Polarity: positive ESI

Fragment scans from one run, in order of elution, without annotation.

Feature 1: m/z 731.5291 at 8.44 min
big peaks (> 30 %): 731.529
mid-size peaks (10–30 %): 729.509
small peaks (≤ 10 %): 95.086 221.146 269.207 293.217 309.278 409.385 652.580 711.401 713.604 724.987 727.940 728.406 728.475 728.530 729.219 729.960

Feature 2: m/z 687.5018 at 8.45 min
big peaks (> 30 %): 687.501
mid-size peaks (10–30 %): 685.487
small peaks (≤ 10 %): 89.059 186.127 209.034 226.048 249.110 282.052 311.318 376.199 412.380 446.120 680.475 683.986 684.472 684.521 684.968 685.974

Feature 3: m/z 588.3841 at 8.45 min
big peaks (> 30 %): 588.386
mid-size peaks (10–30 %): 227.202 411.366 586.404
small peaks (≤ 10 %): 109.103 117.089 149.101 170.138 211.154 248.975 303.143 413.366 452.401 513.302 558.024 585.456 586.046 586.862

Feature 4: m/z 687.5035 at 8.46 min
big peaks (> 30 %): 687.499
mid-size peaks (10–30 %): 685.484
small peaks (≤ 10 %): 224.098 268.119 337.247 403.232 404.245 411.368 429.084 429.249 431.274 649.512 670.875 684.424 684.474 684.958 684.992 685.350

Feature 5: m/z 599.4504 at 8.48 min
big peaks (> 30 %): 599.450
small peaks (≤ 10 %): 81.027 115.109 173.083 173.132 183.098 185.139 288.166 345.202 411.371 412.361 427.344 544.385 560.505 596.426 596.474 597.431 597.474

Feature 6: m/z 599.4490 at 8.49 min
big peaks (> 30 %): 599.449
small peaks (≤ 10 %): 141.161 215.174 317.164 340.332 343.248 345.200 393.345 411.356 412.367 560.494 581.521 596.929 597.401 597.430 597.465 597.519 597.891

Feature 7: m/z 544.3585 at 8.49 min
big peaks (> 30 %): 544.356
small peaks (≤ 10 %): 111.114 129.052 154.135 181.047 211.131 227.196 279.189 291.195 293.177 409.266 421.343 456.004 467.349 470.258 523.490 541.368 542.691

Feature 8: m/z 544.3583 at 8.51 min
big peaks (> 30 %): 544.359
small peaks (≤ 10 %): 111.119 117.087 135.117 149.131 157.127 169.092 207.128 247.827 283.234 297.194 314.273 345.233 353.226 444.305 447.285 494.002 541.365

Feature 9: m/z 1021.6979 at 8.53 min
big peaks (> 30 %): 1021.700
small peaks (≤ 10 %): 199.127 227.197 228.204 821.544 971.306 984.607 1017.155 1017.618 1017.701 1017.741 1018.110 1018.607 1018.680 1018.742 1019.654 1019.740 1020.139

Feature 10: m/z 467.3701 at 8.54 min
big peaks (> 30 %): 467.369
small peaks (≤ 10 %): 125.062 135.114 142.992 151.146 195.098 198.140 201.087 201.156 219.868 295.157 422.314 423.363 465.229 465.304 465.355 465.440

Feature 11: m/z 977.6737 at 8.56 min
big peaks (> 30 %): 977.675
small peaks (≤ 10 %): 227.201 228.205 309.283 323.263 777.550 779.503 838.836 890.550 973.639 973.691 974.662 974.758 975.124 975.630 975.671 975.727 976.126

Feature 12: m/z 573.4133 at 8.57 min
big peaks (> 30 %): 317.174 573.414
mid-size peaks (10–30 %): 318.177 319.189 570.724 571.061 571.383 571.430
small peaks (≤ 10 %): 165.094 177.093 257.953 279.192 301.185 315.169 319.156 411.360 555.236 570.396

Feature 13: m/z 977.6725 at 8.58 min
big peaks (> 30 %): 977.673
small peaks (≤ 10 %): 215.124 227.201 228.199 379.177 777.496 890.574 973.602 973.653 973.714 974.313 974.633 974.714 975.088 975.646 975.693 975.766 976.100

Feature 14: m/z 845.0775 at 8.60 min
big peaks (> 30 %): 845.080
mid-size peaks (10–30 %): 841.541 841.586 843.554
small peaks (≤ 10 %): 215.128 227.207 277.216 309.280 509.281 511.851 812.033 838.011 841.058 841.641 842.606 843.108 843.265 843.495

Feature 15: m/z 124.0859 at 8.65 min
big peaks (> 30 %): 124.085
small peaks (≤ 10 %): 115.966

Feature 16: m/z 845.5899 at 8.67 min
big peaks (> 30 %): 845.591
mid-size peaks (10–30 %): 842.580 843.573 844.072
small peaks (≤ 10 %): 175.129 309.288 311.292 371.239 431.222 700.452 758.495 834.731 841.528 841.559 841.615 842.144 843.162 843.434

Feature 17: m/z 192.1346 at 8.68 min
big peaks (> 30 %): 119.049 192.138
small peaks (≤ 10 %): 100.076 108.080 108.903 118.068 120.058 164.103 175.085

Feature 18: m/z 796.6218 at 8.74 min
big peaks (> 30 %): 227.200 793.583 794.544
mid-size peaks (10–30 %): 81.068 187.122 228.199 275.215 283.275 305.207 309.274 311.298 491.307 601.390 757.409 792.543 793.211 793.518 794.208

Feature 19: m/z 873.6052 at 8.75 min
big peaks (> 30 %): 869.564 870.077 870.572 871.620 873.599
mid-size peaks (10–30 %): 215.126 283.270 309.274 447.290 560.385 737.511 791.006 815.530 845.104 869.621 871.570 872.095
small peaks (≤ 10 %): 494.285

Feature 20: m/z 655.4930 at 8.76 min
big peaks (> 30 %): 411.362 653.503
mid-size peaks (10–30 %): 83.088 359.233 371.240 412.373 652.434 652.468 653.441
small peaks (≤ 10 %): 82.075 173.133 268.171 411.150 413.261 421.389 439.396 648.675 652.056

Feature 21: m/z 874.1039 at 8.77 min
big peaks (> 30 %): 871.613 874.100
mid-size peaks (10–30 %): 81.072 309.281 870.063 870.579 870.632 871.080 872.586
small peaks (≤ 10 %): 99.078 175.132 283.258 311.303 323.258 788.509 817.049 836.274 872.049

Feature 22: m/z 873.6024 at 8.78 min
big peaks (> 30 %): 873.599
mid-size peaks (10–30 %): 869.580 870.069 870.581 871.608 872.085
small peaks (≤ 10 %): 175.139 210.119 237.127 293.705 309.280 483.325 533.348 706.547 791.004 869.499 871.053 871.091

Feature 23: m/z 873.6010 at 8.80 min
big peaks (> 30 %): 873.606
mid-size peaks (10–30 %): 869.562 870.073 870.605 871.607
small peaks (≤ 10 %): 215.130 272.845 302.204 311.298 701.486 703.479 735.966 790.511 820.528 824.615 871.088 871.514 871.845

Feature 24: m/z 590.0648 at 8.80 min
big peaks (> 30 %): 587.549 590.070
mid-size peaks (10–30 %): 93.070 253.196 270.210 307.183 398.348 411.370 587.066 587.426 588.397 588.450 588.547
small peaks (≤ 10 %): 169.997 266.144 343.110 569.936 587.385

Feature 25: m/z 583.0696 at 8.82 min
big peaks (> 30 %): 411.362
mid-size peaks (10–30 %): 412.369
small peaks (≤ 10 %): 157.100 248.165 291.224 496.330

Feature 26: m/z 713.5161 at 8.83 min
big peaks (> 30 %): 713.517
small peaks (≤ 10 %): 83.084 98.105 123.117 205.108 219.128 220.136 262.254 283.265 307.263 575.424 667.745 710.435 710.948 711.379 711.511 711.558 711.970

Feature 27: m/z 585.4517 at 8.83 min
big peaks (> 30 %): 411.361 412.367
small peaks (≤ 10 %): 81.029 117.092 157.104 214.148 215.140 413.364 583.440

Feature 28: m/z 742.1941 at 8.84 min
big peaks (> 30 %): 299.062 300.061 503.114
mid-size peaks (10–30 %): 167.055 221.089 239.094 262.248 281.052 283.049 309.292 355.067 359.031 429.089 431.089 562.519 724.572 738.493 739.507

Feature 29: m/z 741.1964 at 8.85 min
big peaks (> 30 %): 281.050 299.061 300.062 429.089 503.107 504.108 724.576 737.484 737.990
mid-size peaks (10–30 %): 149.044 225.043 239.094 262.253 301.059 415.040 562.517 738.491 739.522

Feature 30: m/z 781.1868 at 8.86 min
big peaks (> 30 %): 307.260 309.279 779.566 781.188
mid-size peaks (10–30 %): 215.147 301.059 308.269 310.279 371.104 458.239 745.026 777.506 777.543 778.506 778.542 778.570 778.621 779.520

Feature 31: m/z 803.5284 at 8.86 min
big peaks (> 30 %): 801.568 803.531
mid-size peaks (10–30 %): 89.061 191.124 307.262 309.280 323.258 547.330 715.474 799.488 799.603 799.651 800.567 800.675
small peaks (≤ 10 %): 265.258 375.197 457.163 547.366

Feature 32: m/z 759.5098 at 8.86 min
big peaks (> 30 %): 309.280 756.503 757.526 759.505
mid-size peaks (10–30 %): 307.263 310.288 501.279 502.285 755.567
small peaks (≤ 10 %): 99.079 141.133 157.125 299.203 303.195 401.228 505.382 723.586 755.688

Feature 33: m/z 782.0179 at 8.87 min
big peaks (> 30 %): 779.558 782.019
mid-size peaks (10–30 %): 137.108 233.165 307.262 309.275 310.276 701.465 703.968 778.521 778.831 779.491 780.009 780.507
small peaks (≤ 10 %): 283.272 323.274 467.310 702.472

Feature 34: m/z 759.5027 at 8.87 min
big peaks (> 30 %): 309.280 757.513 759.511
mid-size peaks (10–30 %): 117.093 137.102 200.173 283.260 310.286 323.269 441.314 756.596 756.990 757.986
small peaks (≤ 10 %): 123.117 307.256 523.279 568.397 723.320

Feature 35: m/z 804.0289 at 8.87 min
big peaks (> 30 %): 801.550 802.525 804.039
mid-size peaks (10–30 %): 79.055 197.116 283.263 309.281 340.748 786.536 800.546 800.607 801.049 802.033
small peaks (≤ 10 %): 89.058 137.127 283.163 323.252 576.375

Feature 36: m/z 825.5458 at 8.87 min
big peaks (> 30 %): 825.548
mid-size peaks (10–30 %): 291.214 301.273 309.273 310.285 323.262 345.202 491.309 501.426 565.433 745.500 821.592 822.059 822.469 822.599 823.016 823.529 823.602

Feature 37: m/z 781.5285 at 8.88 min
big peaks (> 30 %): 309.279 781.521
mid-size peaks (10–30 %): 307.263 310.279 778.529 779.510 779.557
small peaks (≤ 10 %): 87.045 133.091 213.124 259.150 280.200 750.531 762.028 777.524 777.571 779.030 779.415

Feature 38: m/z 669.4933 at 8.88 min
big peaks (> 30 %): 669.490
small peaks (≤ 10 %): 85.104 116.078 121.057 153.129 169.132 226.168 283.266 307.265 335.226 441.294 505.351 646.951 662.286 666.101 666.687 667.305 667.492

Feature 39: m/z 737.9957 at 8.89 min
big peaks (> 30 %): 309.277 737.996
mid-size peaks (10–30 %): 147.122 262.250 307.264 308.269 734.518 734.961 735.479 735.517 736.454
small peaks (≤ 10 %): 89.059 172.138 263.240 283.265 301.210 310.285 485.285

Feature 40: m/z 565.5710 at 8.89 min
big peaks (> 30 %): 282.279 310.310 565.567
mid-size peaks (10–30 %): 281.296 283.281 299.307 309.326 311.312 327.336
small peaks (≤ 10 %): 300.304 328.329 563.351 563.420

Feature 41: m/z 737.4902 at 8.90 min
big peaks (> 30 %): 737.490
mid-size peaks (10–30 %): 307.264 309.284 735.544
small peaks (≤ 10 %): 109.099 133.089 199.100 256.196 308.267 310.280 330.084 380.267 401.258 481.361 518.358 734.504 734.962 735.495

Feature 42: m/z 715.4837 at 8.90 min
big peaks (> 30 %): 283.267 309.278 712.991 713.512
mid-size peaks (10–30 %): 157.089 164.100 177.116 183.147 201.127 307.256 307.286 310.244 311.301 345.152 428.279 624.535 712.583 713.963

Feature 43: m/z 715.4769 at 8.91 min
big peaks (> 30 %): 307.261 713.501 715.484
mid-size peaks (10–30 %): 133.084 233.072 255.221 283.261 308.266 309.282 311.295 319.188 431.279 443.343 578.352 583.721 712.482 712.999 713.948

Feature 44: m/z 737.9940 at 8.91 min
big peaks (> 30 %): 309.277 737.990
mid-size peaks (10–30 %): 89.060 135.117 233.160 262.252 265.248 308.268 310.282 323.262 635.516 702.607 723.121 724.556 734.044 735.010 735.503 735.549

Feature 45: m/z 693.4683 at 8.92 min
big peaks (> 30 %): 693.466
mid-size peaks (10–30 %): 133.085 283.265 305.169 307.262 347.186 557.379 591.441 691.442 691.506
small peaks (≤ 10 %): 95.050 111.119 126.064 246.193 558.387 570.380 691.297 691.965

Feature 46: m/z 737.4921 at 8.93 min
big peaks (> 30 %): 309.279 737.491
mid-size peaks (10–30 %): 307.269 367.362 735.513 735.580
small peaks (≤ 10 %): 125.067 201.160 255.193 262.253 312.314 323.259 324.260 678.093 724.587 733.526 734.551 735.920

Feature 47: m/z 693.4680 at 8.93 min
big peaks (> 30 %): 691.458 691.499 693.464
mid-size peaks (10–30 %): 109.102 133.086 173.157 227.191 229.082 231.928 275.127 307.250 310.290 329.174 363.273 467.319 549.435 639.288 690.554

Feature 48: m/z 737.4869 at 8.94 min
big peaks (> 30 %): 737.488
mid-size peaks (10–30 %): 307.264 734.523 735.526
small peaks (≤ 10 %): 85.096 101.062 135.113 244.163 305.251 309.282 324.264 367.363 397.313 444.718 479.298 485.295 674.407 735.461

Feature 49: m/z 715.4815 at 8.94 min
big peaks (> 30 %): 309.281 715.478
mid-size peaks (10–30 %): 307.262 327.025 712.532 713.519
small peaks (≤ 10 %): 79.053 177.123 233.077 283.245 308.274 323.260 400.267 543.446 559.479 562.820 712.452 713.473

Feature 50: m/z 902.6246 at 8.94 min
big peaks (> 30 %): 902.625
mid-size peaks (10–30 %): 203.052 271.159 309.277 899.610 900.632 901.083
small peaks (≤ 10 %): 184.079 199.127 307.271 345.182 395.212 573.431 660.565 662.284 668.204 673.437 899.676

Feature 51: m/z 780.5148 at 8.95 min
big peaks (> 30 %): 309.281 311.297 776.503 777.521 777.588 778.032 778.550 780.505
mid-size peaks (10–30 %): 175.131 204.157 248.166 323.254 521.348 610.330 693.952 776.561 778.474 778.612

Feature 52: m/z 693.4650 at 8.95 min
big peaks (> 30 %): 309.275 347.183 693.466
mid-size peaks (10–30 %): 217.086 305.173 307.266 365.199 366.204 399.248 467.318 468.318 485.327 557.391 558.398 591.435 592.428 690.490 691.503

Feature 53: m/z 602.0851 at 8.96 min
big peaks (> 30 %): 317.170 411.365 412.362
mid-size peaks (10–30 %): 175.134 273.187 318.174 413.370
small peaks (≤ 10 %): 117.070 177.138 185.112 228.148 229.154 247.831 348.226 414.368 574.411 598.433 599.474

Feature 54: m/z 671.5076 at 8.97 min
big peaks (> 30 %): 671.511
small peaks (≤ 10 %): 191.124 263.227 284.265 307.264 309.279 334.803 349.790 369.404 403.248 411.354 488.321 510.319 529.396 659.456 668.466 669.496 669.602

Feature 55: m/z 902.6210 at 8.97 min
big peaks (> 30 %): 902.620
mid-size peaks (10–30 %): 900.116
small peaks (≤ 10 %): 87.055 184.074 248.174 283.279 403.285 599.405 816.942 823.078 825.037 895.368 898.612 898.683 899.576 899.623 900.601 900.666

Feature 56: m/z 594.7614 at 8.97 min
big peaks (> 30 %): 117.092 411.362
mid-size peaks (10–30 %): 99.080 108.086 125.081 137.104 179.105 215.145 233.176 244.164 272.180 291.220 368.172 545.394 591.458 591.878 592.385 592.457

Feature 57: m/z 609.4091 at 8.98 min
big peaks (> 30 %): 609.409
mid-size peaks (10–30 %): 138.050 179.104 229.178 244.139 246.132 261.123 371.241 424.701 495.416 588.533 605.661 606.435 606.478 607.382 607.407
small peaks (≤ 10 %): 136.005 286.188

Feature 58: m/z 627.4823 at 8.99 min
big peaks (> 30 %): 624.036 627.483
mid-size peaks (10–30 %): 542.013
small peaks (≤ 10 %): 157.088 190.909 211.091 244.929 290.832 317.170 351.961 421.396 624.091 624.457 625.047 625.352 625.405 625.462 625.890

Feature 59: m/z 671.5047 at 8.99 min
big peaks (> 30 %): 671.504
mid-size peaks (10–30 %): 233.169 251.193 307.266 655.133 667.769 668.934 669.469
small peaks (≤ 10 %): 89.064 139.106 246.229 283.260 321.241 365.193 396.390 555.897 651.469 669.401

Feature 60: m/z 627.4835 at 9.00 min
big peaks (> 30 %): 624.032 627.480
small peaks (≤ 10 %): 133.091 168.139 243.937 245.933 246.925 286.766 291.951 313.267 313.984 333.950 394.964 542.023 623.045 625.043 625.456 625.502

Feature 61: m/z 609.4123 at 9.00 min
big peaks (> 30 %): 609.414
small peaks (≤ 10 %): 127.957 175.110 175.133 209.130 253.059 319.084 367.171 368.367 511.392 534.971 553.218 578.905 588.540 589.541 606.478 607.434 607.494

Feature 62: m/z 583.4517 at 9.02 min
big peaks (> 30 %): 583.454
mid-size peaks (10–30 %): 175.133 558.007 581.449
small peaks (≤ 10 %): 108.083 133.089 186.961 204.146 209.115 232.933 251.122 255.136 289.930 325.891 441.367 580.429 580.903 581.397

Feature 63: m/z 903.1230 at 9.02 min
big peaks (> 30 %): 903.122
mid-size peaks (10–30 %): 900.646 901.620
small peaks (≤ 10 %): 139.070 295.210 309.282 346.096 367.290 485.299 489.315 601.369 714.985 717.478 808.585 854.674 899.635 900.078 901.102

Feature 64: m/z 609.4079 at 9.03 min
big peaks (> 30 %): 609.411
mid-size peaks (10–30 %): 606.416 607.409
small peaks (≤ 10 %): 117.091 146.115 166.121 325.048 417.394 469.845 575.585 589.534 590.453 595.010 604.343 606.080 606.528 607.514 607.593

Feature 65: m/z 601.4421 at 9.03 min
big peaks (> 30 %): 411.362 412.363 601.445
mid-size peaks (10–30 %): 317.171 318.171 319.185 413.370
small peaks (≤ 10 %): 117.088 247.827 291.217 351.222 389.243 455.034 599.416 599.481

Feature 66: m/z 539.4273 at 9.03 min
big peaks (> 30 %): 539.431
mid-size peaks (10–30 %): 187.034 203.054 282.275 537.426
small peaks (≤ 10 %): 81.077 89.059 101.058 109.067 121.053 123.120 203.035 255.070 299.298 310.103 536.889 537.295 537.546

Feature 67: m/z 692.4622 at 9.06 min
big peaks (> 30 %): 309.284 689.451 689.508 690.499 692.461
mid-size peaks (10–30 %): 103.044 107.087 117.087 173.077 173.153 177.125 308.279 323.258 509.983 532.334 677.674 688.459 690.432

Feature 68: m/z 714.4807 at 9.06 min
big peaks (> 30 %): 714.471
mid-size peaks (10–30 %): 118.096 174.158 323.258 657.109 711.400 711.556 712.014 712.505 712.571
small peaks (≤ 10 %): 125.133 244.149 359.217 383.278 682.922 702.461 703.466 712.129

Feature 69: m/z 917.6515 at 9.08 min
big peaks (> 30 %): 917.651
mid-size peaks (10–30 %): 914.085 914.672 915.680
small peaks (≤ 10 %): 122.100 244.175 261.225 307.257 321.932 605.105 717.478 830.549 832.511 832.553 914.345 914.733 915.114 916.082

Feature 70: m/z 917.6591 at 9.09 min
big peaks (> 30 %): 917.652
mid-size peaks (10–30 %): 141.094 144.958 545.956 593.924 673.456 833.000 835.520 835.578 839.557 849.061 860.565 913.609 913.713 914.085 914.135 914.604 915.598

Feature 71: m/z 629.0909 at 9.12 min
big peaks (> 30 %): 626.422 627.423 629.092
mid-size peaks (10–30 %): 125.036 143.007 187.145 215.144 287.190 307.222 309.282 320.177 389.259 503.295 554.865 587.223 626.033 626.914 627.352

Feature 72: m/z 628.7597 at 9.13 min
big peaks (> 30 %): 628.757
mid-size peaks (10–30 %): 228.816 233.173 291.207 317.169 371.230 401.186 626.415 626.501 626.914
small peaks (≤ 10 %): 160.978 269.945 361.232 375.249 419.193 446.142 613.454 627.109

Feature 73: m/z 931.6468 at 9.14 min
big peaks (> 30 %): 931.650
mid-size peaks (10–30 %): 203.163 298.157 309.135 616.494 621.414 719.534 767.993 845.572 880.942 889.316 901.392 928.634 928.689 928.746 929.183 929.692 930.145

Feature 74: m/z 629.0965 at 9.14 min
big peaks (> 30 %): 629.096
mid-size peaks (10–30 %): 342.945 626.038
small peaks (≤ 10 %): 190.898 198.131 235.241 256.261 260.252 267.133 319.188 331.195 358.196 369.237 411.398 550.742 579.608 594.129 627.405
